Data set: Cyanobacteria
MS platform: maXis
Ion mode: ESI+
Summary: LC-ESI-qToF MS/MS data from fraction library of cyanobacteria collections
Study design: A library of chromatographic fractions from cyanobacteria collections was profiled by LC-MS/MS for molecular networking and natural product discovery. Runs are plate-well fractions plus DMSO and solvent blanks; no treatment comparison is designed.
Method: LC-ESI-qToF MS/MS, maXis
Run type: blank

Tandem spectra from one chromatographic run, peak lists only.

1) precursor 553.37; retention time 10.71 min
53.87/17.09
164.33/16.14
178.12/14.87
225.19/41.46
226.95/20.25
258.22/15.50
279.19/100.00
282.32/27.54
291.15/16.46
352.90/18.04
421.23/16.14
422.20/15.82
440.88/14.25
508.56/24.68
518.85/15.50
519.33/15.50
539.77/17.41
550.54/16.14
550.63/46.51
551.48/23.41
551.63/27.54
553.38/77.20

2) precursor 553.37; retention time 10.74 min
76.00/15.64
125.14/13.40
150.13/11.45
151.48/14.53
189.16/12.57
207.18/13.12
219.13/14.25
225.18/22.62
226.19/14.25
226.95/13.12
257.21/20.95
279.19/100.00
282.31/12.29
289.24/15.09
420.89/12.01
503.85/12.29
509.54/12.57
516.52/13.68
550.63/41.06
551.36/17.04
553.27/26.81
553.38/28.49

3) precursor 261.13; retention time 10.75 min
109.40/4.95
120.55/6.08
138.18/5.80
159.37/6.51
173.08/8.77
178.99/4.95
180.95/6.65
180.99/5.52
218.12/6.51
242.90/6.51
246.32/5.37
258.29/6.22
259.03/5.52
259.09/5.37
259.11/10.33
259.28/6.22
261.13/100.00
261.23/5.23

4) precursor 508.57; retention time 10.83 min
103.55/5.68
105.07/5.91
123.11/9.74
145.10/6.02
145.41/6.02
148.12/5.45
189.16/9.39
189.20/5.22
207.18/14.95
225.19/6.02
256.31/6.95
270.32/6.14
306.90/9.50
411.96/5.33
414.78/5.79
464.51/6.02
478.46/5.22
505.32/8.58
508.34/5.79
508.49/7.30
508.55/38.57
508.58/100.00

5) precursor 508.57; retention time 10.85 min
130.12/6.48
136.06/5.78
137.10/11.56
155.12/5.55
161.13/5.32
183.14/5.43
189.16/12.60
190.17/5.43
207.18/14.79
225.19/8.21
226.95/16.06
241.18/6.36
256.30/6.71
266.29/7.17
298.31/5.90
371.16/8.79
425.04/5.78
440.16/8.56
477.47/9.01
506.56/7.63
508.24/5.66
508.58/100.00

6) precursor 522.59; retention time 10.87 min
184.89/1.52
270.32/1.77
271.31/0.70
282.33/0.55
286.31/0.54
286.76/0.53
318.91/0.51
320.87/0.56
384.46/0.67
388.85/1.28
447.93/0.64
449.55/0.70
455.32/0.56
456.84/0.54
477.47/1.09
515.14/0.53
520.24/0.61
520.58/2.62
520.65/0.58
522.52/0.82
522.60/100.00

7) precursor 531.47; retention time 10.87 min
121.32/2.52
226.95/10.02
243.94/3.15
256.96/4.28
273.51/3.02
310.10/3.34
357.83/2.90
362.93/3.02
386.10/3.15
393.56/2.90
397.20/2.90
398.74/2.71
432.43/2.46
467.18/2.46
479.46/2.84
518.22/2.39
528.73/3.09
529.31/2.52
529.38/6.43
531.31/5.10
531.38/5.55
531.47/100.00

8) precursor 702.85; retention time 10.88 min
78.67/10.99
97.04/13.67
105.07/10.31
150.17/9.42
158.97/35.64
226.95/97.31
227.97/9.86
228.08/10.31
361.14/9.64
362.92/46.85
367.16/10.09
393.21/10.09
401.22/10.09
430.91/100.00
431.91/9.64
465.24/10.99
498.90/30.27
566.89/12.78
567.90/10.31
634.88/12.11
640.76/10.31
670.47/11.66

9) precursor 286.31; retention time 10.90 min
134.10/8.49
173.07/7.55
177.86/9.81
189.16/6.98
202.86/9.06
284.29/6.98
284.33/16.22
286.28/7.36
286.31/100.00

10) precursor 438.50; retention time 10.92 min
93.16/2.50
141.16/3.05
185.90/2.50
186.89/2.44
214.25/2.83
238.86/2.50
262.73/2.33
286.95/3.16
300.16/2.50
301.18/3.05
314.94/2.61
329.25/2.39
363.83/2.33
371.16/6.88
373.16/4.28
436.20/2.55
436.38/2.72
438.23/4.44
438.31/2.83
438.45/2.94
438.50/100.00
438.80/2.72

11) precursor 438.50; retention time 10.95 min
177.01/4.40
186.22/3.50
226.95/4.40
242.29/4.10
253.88/3.60
284.30/3.70
300.97/3.70
301.17/3.50
301.21/3.90
320.87/4.80
371.16/10.21
371.20/4.71
372.18/4.71
390.86/3.60
391.34/3.90
395.25/4.40
408.81/3.90
419.53/5.51
438.23/3.30
438.45/4.50
438.50/100.00

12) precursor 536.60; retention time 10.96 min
226.95/25.59
264.02/9.94
264.93/8.25
265.97/9.52
280.90/9.94
284.33/12.48
290.18/9.30
332.92/8.46
363.12/10.57
364.92/8.46
394.48/9.09
453.78/9.09
470.05/9.94
471.79/14.59
472.80/10.15
491.90/8.46
492.55/11.41
493.56/8.67
533.48/29.39
534.49/15.01
536.51/20.51
536.61/100.00

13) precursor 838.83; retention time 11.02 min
136.11/15.45
158.97/13.35
226.95/100.00
227.38/9.16
227.95/8.59
294.94/18.32
362.93/34.16
377.65/7.64
430.91/17.37
472.91/8.78
498.90/14.88
509.52/8.78
540.94/9.74
566.89/22.90
567.90/8.01
583.25/10.69
590.40/8.20
634.87/27.29
702.86/24.62
769.91/8.40
838.57/12.60
838.62/13.35

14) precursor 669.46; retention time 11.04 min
122.09/2.35
158.96/8.87
226.95/16.83
282.27/2.56
283.27/2.56
301.21/4.56
311.29/2.81
312.30/2.56
362.93/10.22
430.91/4.16
431.91/2.60
498.90/7.46
531.47/2.76
533.49/2.81
610.40/2.51
636.38/2.86
640.44/2.35
666.28/2.66
666.72/2.30
667.49/4.26
669.14/3.81
669.47/100.00

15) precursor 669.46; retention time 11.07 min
158.96/5.09
162.01/5.09
226.95/17.20
227.97/5.51
232.19/3.92
362.92/11.85
430.92/4.01
439.11/4.09
448.30/3.76
498.90/6.51
531.47/7.76
532.47/3.76
535.51/5.34
537.93/3.67
640.43/3.84
666.05/4.68
666.99/7.60
667.57/4.93
669.34/4.34
669.46/100.00
669.63/8.51
669.71/4.01

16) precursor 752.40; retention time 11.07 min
158.96/11.38
226.95/25.85
362.93/12.59
385.17/9.31
430.92/12.93
447.91/9.14
454.23/14.31
454.97/8.97
621.42/8.80
653.31/13.28
691.99/9.83
694.35/17.76
705.50/18.10
709.38/100.00
710.38/76.03
710.50/10.17
711.38/85.84
712.38/34.84
713.39/12.76
749.50/10.69
750.41/10.52
750.56/18.80

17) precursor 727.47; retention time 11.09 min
158.97/1.31
216.11/1.48
226.95/5.41
252.88/1.59
294.95/1.26
320.87/1.61
352.89/2.22
362.93/1.31
392.15/1.91
423.06/1.42
456.83/1.29
524.83/1.94
591.33/1.34
592.82/2.38
635.87/1.29
641.37/1.67
685.44/3.14
686.44/2.57
694.96/1.29
706.51/2.30
707.50/1.97
727.48/100.00

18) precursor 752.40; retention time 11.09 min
226.95/20.58
228.96/6.21
255.23/6.95
328.10/5.85
344.15/6.46
389.85/6.34
430.92/6.58
447.33/7.06
453.21/11.45
564.46/7.06
579.36/15.71
669.27/5.85
693.34/10.96
705.51/7.55
706.50/8.65
709.38/100.00
710.38/64.79
711.38/61.87
712.38/27.66
749.54/7.79
750.56/14.61
752.51/7.55

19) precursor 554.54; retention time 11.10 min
201.10/7.80
225.18/17.79
226.95/7.25
254.29/6.84
270.28/6.43
279.19/78.66
280.20/7.80
286.91/6.98
288.95/6.70
294.96/7.80
352.80/6.98
441.22/11.08
497.28/100.00
498.28/39.40
499.29/6.43
508.55/7.80
514.07/7.93
551.63/23.54
552.52/6.84
552.60/7.39
554.59/8.21
554.90/8.89

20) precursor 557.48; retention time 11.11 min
206.25/1.96
226.95/5.33
279.19/35.08
280.19/8.26
283.27/1.80
299.13/1.96
352.89/2.04
353.80/1.88
417.42/1.84
420.88/3.33
497.28/4.54
498.28/15.82
499.28/9.00
516.84/1.80
553.89/2.27
554.38/2.62
554.59/2.08
554.89/5.33
555.37/3.41
555.55/1.96
555.58/2.86
557.49/100.00

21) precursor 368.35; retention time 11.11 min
65.36/6.73
122.10/7.03
139.62/7.34
162.91/7.65
179.10/6.73
184.91/6.88
216.08/7.50
235.13/6.57
252.87/6.57
282.32/100.00
289.14/7.50
301.06/6.88
309.33/8.26
312.32/9.63
313.33/6.88
320.87/7.03
322.93/6.73
326.34/60.69
327.34/14.67
327.37/7.18
368.35/75.24
368.42/32.42

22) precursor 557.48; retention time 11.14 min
96.16/2.74
158.97/3.86
210.30/3.30
238.91/2.80
276.16/2.86
279.19/47.73
280.20/7.84
281.19/2.74
282.98/3.05
353.90/2.80
409.10/3.36
497.28/4.17
498.28/12.82
498.48/3.11
516.51/2.68
525.67/3.11
539.43/2.86
554.37/4.73
555.34/4.92
555.57/4.29
557.14/3.05
557.49/100.00

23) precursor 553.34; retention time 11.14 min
107.09/9.39
108.48/10.96
123.08/8.52
133.11/8.52
146.12/10.09
189.17/12.52
207.17/17.21
225.19/11.48
247.13/8.87
254.29/10.61
279.19/41.58
280.20/9.22
283.01/8.70
441.21/15.12
483.49/9.39
497.28/100.00
498.28/56.88
509.55/9.05
542.27/8.70
550.62/21.04
551.63/29.39
553.38/29.05

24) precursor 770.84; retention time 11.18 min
158.97/42.77
226.95/100.00
227.96/15.80
263.13/11.76
294.94/14.65
362.93/37.57
369.17/10.60
430.92/21.78
432.92/14.26
498.90/39.11
499.92/10.21
557.51/12.72
566.89/24.08
567.89/11.18
634.87/29.10
702.86/11.56
716.45/11.94
727.48/79.98
728.49/41.63
729.49/19.08
767.72/17.92
770.85/18.12

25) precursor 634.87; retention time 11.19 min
50.46/8.76
158.96/36.13
193.13/8.94
213.12/8.58
214.16/9.31
226.95/60.40
227.96/11.32
228.97/8.21
294.94/9.12
328.76/8.21
340.98/8.21
362.93/100.00
363.93/14.05
430.92/37.60
434.95/9.31
482.54/11.68
498.89/14.60
499.14/8.58
566.89/8.39
579.51/8.94
620.66/12.04
634.90/16.78

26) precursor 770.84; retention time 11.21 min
150.28/7.70
158.96/23.46
174.39/7.88
226.95/100.00
362.93/17.98
430.91/22.95
493.02/8.05
498.91/51.22
507.04/8.73
528.86/8.56
557.49/16.44
566.88/20.89
604.22/8.39
634.88/15.41
674.36/11.65
702.87/11.99
727.48/74.66
728.48/50.68
729.50/9.25
730.50/8.56
732.57/8.05
770.86/9.08

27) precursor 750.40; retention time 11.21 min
158.96/14.54
226.95/28.37
416.23/8.80
437.20/9.34
453.22/9.16
456.84/11.13
494.56/12.21
579.36/23.16
655.32/14.00
693.38/10.24
705.51/35.18
709.38/100.00
709.56/8.44
710.39/28.91
711.39/47.75
746.18/9.52
746.85/10.95
747.54/10.59
747.84/12.74
748.86/9.34
750.50/14.90
750.56/24.60

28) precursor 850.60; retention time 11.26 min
119.09/7.84
138.20/8.19
146.12/100.00
148.11/7.67
158.97/8.89
163.90/7.32
226.95/11.67
242.92/7.49
271.00/8.19
311.94/7.67
363.92/8.36
371.17/7.32
379.91/9.75
456.84/8.19
457.16/7.32
531.51/8.36
634.89/19.51
762.45/9.23
787.84/10.97
807.44/7.49
815.55/7.67
848.77/8.36

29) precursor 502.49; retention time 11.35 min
184.89/8.69
210.12/7.79
226.95/58.64
227.95/5.49
268.97/6.38
292.16/6.00
310.91/5.75
320.90/6.77
362.93/18.26
364.94/6.26
379.93/6.26
417.17/5.62
439.15/9.07
464.27/6.00
466.34/6.90
496.33/6.38
496.59/6.90
500.52/15.83
500.80/6.13
502.34/12.90
502.50/100.00
502.56/8.04

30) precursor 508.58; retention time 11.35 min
63.66/6.16
189.02/4.20
189.17/5.67
207.17/4.59
226.95/5.28
233.56/4.59
244.29/4.50
255.28/4.99
256.26/4.30
270.32/4.99
284.31/4.79
371.16/11.44
372.16/4.69
372.20/4.20
420.77/4.30
439.16/10.36
441.14/4.69
465.31/4.30
505.53/4.30
506.56/8.70
508.58/100.00
508.70/4.69
